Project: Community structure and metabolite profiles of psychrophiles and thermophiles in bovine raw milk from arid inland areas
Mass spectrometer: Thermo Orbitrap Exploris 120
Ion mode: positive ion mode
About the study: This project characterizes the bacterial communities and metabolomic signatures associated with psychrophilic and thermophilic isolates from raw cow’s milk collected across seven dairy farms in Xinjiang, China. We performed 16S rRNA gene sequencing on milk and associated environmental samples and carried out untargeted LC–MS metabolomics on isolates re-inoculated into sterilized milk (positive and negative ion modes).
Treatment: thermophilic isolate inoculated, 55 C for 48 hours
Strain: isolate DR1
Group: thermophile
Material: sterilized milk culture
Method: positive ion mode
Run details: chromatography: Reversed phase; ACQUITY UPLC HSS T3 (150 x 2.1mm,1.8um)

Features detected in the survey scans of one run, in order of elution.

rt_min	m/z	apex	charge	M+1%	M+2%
0.80	150.0201	3.7e5	-	-	-
0.80	193.0541	3.6e5	-	-	-
0.80	258.0063	3.6e5	-	-	-
0.80	310.1007	3.6e5	-	-	-
0.80	266.0752	3.5e5	-	-	-
0.80	244.0932	3.5e5	-	-	-
0.80	532.1369	3.4e5	-	-	-
0.80	263.0743	3.2e5	-	-	-
0.80	395.1167	3.2e5	-	-	-
0.80	399.1159	3.1e5	-	-	-
0.80	120.0658	3.1e5	-	-	-
0.80	160.0256	3.1e5	-	-	-
0.80	525.1679	2.8e5	2	65	-
0.80	282.9966	2.7e5	-	-	-
0.80	215.9720	2.7e5	-	-	-
0.80	597.1887	2.6e5	-	-	-
0.80	220.5579	2.3e5	-	-	-
0.80	613.1634	2.3e5	-	-	-
0.80	154.9668	2.2e5	-	-	-
0.80	417.1613	2.1e5	-	-	-
0.80	263.0616	2.1e5	-	-	-
0.80	438.0467	2.1e5	-	-	-
0.80	174.9692	2.0e5	-	-	-
0.80	223.9889	1.7e5	-	-	-
0.80	205.0687	1.7e5	-	-	-
0.80	262.1878	1.7e5	-	-	-
0.80	139.5124	1.7e5	-	-	-
0.80	148.5366	1.6e5	-	-	-
0.80	343.1243	1.6e5	-	-	-
0.80	383.1172	1.5e5	-	-	-
0.80	437.1274	1.5e5	-	-	-
0.80	143.0192	1.5e5	-	-	-
0.80	407.1026	1.4e5	-	-	-
0.80	315.9859	1.4e5	-	-	-
0.80	567.1041	1.4e5	-	-	-
0.80	148.5176	1.4e5	-	-	-
0.80	209.0499	1.3e5	-	-	-
0.80	167.9748	1.3e5	-	-	-
0.80	598.0811	1.2e5	-	-	-
0.80	293.0733	1.1e5	-	-	-
0.80	212.5690	1.1e5	-	-	-
0.80	476.1616	1.0e5	-	-	-
0.80	351.0692	1.0e5	-	-	-
0.80	163.0604	6.3e5	-	-	-
0.80	385.0927	6.0e5	-	-	-
0.80	486.0677	5.0e5	-	-	-
0.80	275.9934	4.4e5	-	-	-
0.80	405.0514	4.4e5	-	-	-
0.80	307.1010	4.0e5	-	-	-
0.80	684.2567	3.9e5	-	-	-
0.80	399.0819	3.7e5	-	-	-
0.80	209.0308	3.7e5	-	-	-
0.80	129.5068	2.9e5	-	-	-
0.80	505.1770	2.7e5	-	-	-
0.80	261.9776	2.5e5	-	-	-
0.80	412.0512	2.2e5	-	-	-
0.80	210.0286	2.2e5	-	-	-
0.80	387.0407	2.0e5	-	-	-
0.80	106.0500	1.9e5	-	-	-
0.80	460.6176	1.9e5	-	-	-
0.80	322.0193	1.7e5	-	-	-
0.80	547.1459	1.7e5	-	-	-
0.80	410.0520	1.7e5	-	-	-
0.80	243.9670	1.6e5	-	-	-
0.80	184.9773	1.5e5	-	-	-
0.80	292.0086	1.4e5	-	-	-
0.80	184.0490	1.3e5	-	-	-
0.80	237.1814	1.2e5	-	-	-
0.80	197.9615	8.8e4	-	-	-
0.81	270.9675	6.8e5	-	-	-
0.81	765.1808	4.8e5	-	-	-
0.81	419.0809	4.6e5	-	-	-
0.81	112.0507	4.4e5	-	-	-
0.81	383.1042	4.2e5	1	27	-
0.81	255.1081	4.2e5	-	-	-
0.81	435.0183	3.9e5	-	-	-
0.81	585.1183	3.9e5	-	-	-
0.81	487.1670	2.9e5	-	-	-
0.81	451.0311	2.8e5	-	-	-
0.81	667.2306	2.6e5	-	-	-
0.81	305.0847	2.4e5	-	-	-
0.81	421.0784	2.3e5	-	-	-
0.81	597.1115	2.3e5	-	-	-
0.81	434.1881	1.9e5	-	-	-
0.81	455.0026	1.4e5	-	-	-
0.81	846.3101	1.4e5	-	-	-
0.81	283.0342	1.4e5	-	-	-
0.81	109.0285	1.4e5	-	-	-
0.81	185.9851	1.1e5	-	-	-
0.81	115.0392	1.1e5	-	-	-
0.81	204.0871	6.5e5	-	-	-
0.81	289.0924	5.3e5	-	-	-
0.81	271.0818	4.1e5	-	-	-
0.81	269.9596	3.5e5	-	-	-
0.81	342.1401	3.2e5	-	-	-
0.81	274.9639	1.5e5	-	-	-
0.81	241.0713	9.6e4	-	-	-
0.82	236.1631	1.8e5	-	-	-
0.82	223.0607	1.6e5	-	-	-
0.82	259.0823	1.6e5	-	-	-
0.82	239.0173	1.5e5	-	-	-
0.82	251.9490	6.2e4	-	-	-
0.82	229.0718	1.2e5	-	-	-
0.83	138.0553	3.3e5	-	-	-
0.83	143.0343	8.7e4	-	-	-
0.83	367.1596	5.1e5	-	-	-
0.83	228.0984	6.4e4	-	-	-
0.83	250.0804	6.3e4	-	-	-
0.83	321.1165	5.4e4	-	-	-
0.84	174.0390	1.9e5	-	-	-
0.84	184.0643	1.5e5	-	-	-
0.84	244.0797	9.6e4	-	-	-
0.84	261.1815	7.5e4	-	-	-
0.84	455.1900	7.4e4	-	-	-
0.84	249.1927	6.5e4	-	-	-
0.84	291.1182	5.9e4	-	-	-
0.84	159.0516	4.3e5	-	-	-
0.84	118.0821	4.1e5	-	-	-
0.84	116.0457	1.6e5	-	-	-
0.84	369.3523	1.4e5	-	-	-
0.84	162.1129	5.8e4	-	-	-
0.85	144.1022	3.8e5	-	-	-
0.85	247.0795	3.3e5	1	7	-
0.85	212.1398	2.5e5	-	-	-
0.85	178.1230	1.4e5	-	-	-
0.85	176.9278	8.2e4	-	-	-
0.85	263.1720	4.3e5	-	-	-
0.85	189.9596	1.4e5	-	-	-
0.85	139.0505	1.2e5	-	-	-
0.85	225.1319	8.4e4	-	-	-
0.86	247.1770	6.7e5	1	11	-
0.86	359.1935	2.0e5	-	-	-
0.86	282.1204	1.4e5	-	-	-
0.86	166.9435	1.0e5	-	-	-
0.86	130.0977	9.8e4	-	-	-
0.86	146.0927	8.2e4	-	-	-
0.86	144.0658	7.8e4	-	-	-
0.86	364.1588	7.3e4	-	-	-
0.86	196.1449	7.0e4	-	-	-
0.86	148.9328	5.4e4	-	-	-
0.86	102.0910	1.6e5	-	-	-
0.86	667.1779	7.6e4	-	-	-
0.86	163.1233	6.5e4	-	-	-
0.86	595.1567	5.6e4	-	-	-
0.86	339.3460	5.6e4	-	-	-
0.86	191.9567	5.5e4	-	-	-
0.87	602.4386	1.9e5	-	-	-
0.87	222.1128	1.5e5	-	-	-
0.87	362.7598	1.3e5	2	61	-
0.87	244.1858	1.2e5	-	-	-
0.87	558.4121	1.1e5	-	-	-
0.87	406.7862	9.9e4	2	52	-
0.87	229.1550	8.5e4	-	-	-
0.87	724.5122	8.4e4	-	-	-
0.87	594.1600	6.6e4	-	-	-
0.87	221.1702	5.8e5	2	28	-
0.87	160.1335	5.1e5	1	11	-
0.87	768.5381	2.7e5	1	53	-
0.87	208.1337	2.3e5	1	16	-
0.87	242.1756	2.2e5	3	46	-
0.87	585.3762	1.4e5	1	38	-
0.87	111.0919	1.4e5	-	-	-
0.87	466.3497	1.3e5	-	-	-
0.87	467.3498	8.3e4	-	-	-
0.87	527.3701	7.9e4	-	-	-
0.87	237.1238	7.8e4	-	-	-
0.87	296.1352	7.6e4	-	-	-
0.87	175.0539	6.6e4	-	-	-
0.87	334.1141	6.4e4	-	-	-
0.87	264.1887	6.0e4	-	-	-
0.87	428.3855	5.9e4	-	-	-
0.88	548.3552	6.4e5	1	26	-
0.88	152.0570	5.1e5	-	-	-
0.88	529.3858	4.7e5	1	29	6
0.88	439.3307	4.0e5	1	25	93
0.88	385.3435	4.0e5	1	24	-
0.88	247.1672	3.6e5	1	19	-
0.88	265.1966	3.4e5	2	28	-
0.88	130.0865	3.3e5	-	-	-
0.88	203.1785	2.9e5	-	-	-
0.88	245.0774	2.2e5	-	-	-
0.88	146.1178	2.0e5	-	-	-
0.88	124.0872	1.5e5	-	-	-
0.88	293.1915	1.3e5	2	32	-
0.88	122.0967	1.3e5	-	-	-
0.88	275.0757	1.1e5	-	-	-
0.88	593.1591	9.5e4	-	-	-
0.88	159.0282	9.1e4	-	-	-
0.88	165.0551	7.7e4	-	-	-
0.88	392.1550	7.7e4	-	-	-
0.88	629.4015	7.5e4	1	43	-
0.88	291.0706	6.9e4	-	-	-
0.88	156.1387	5.9e4	-	-	-
0.88	315.2048	5.8e4	-	-	-
0.88	137.0461	4.8e5	-	-	-
0.88	256.8510	3.7e5	3	48	-
0.88	284.0997	3.4e5	1	15	-
0.88	182.0815	3.1e5	1	11	-
0.88	102.0915	2.7e5	-	-	-
0.88	275.1109	2.1e5	-	-	-
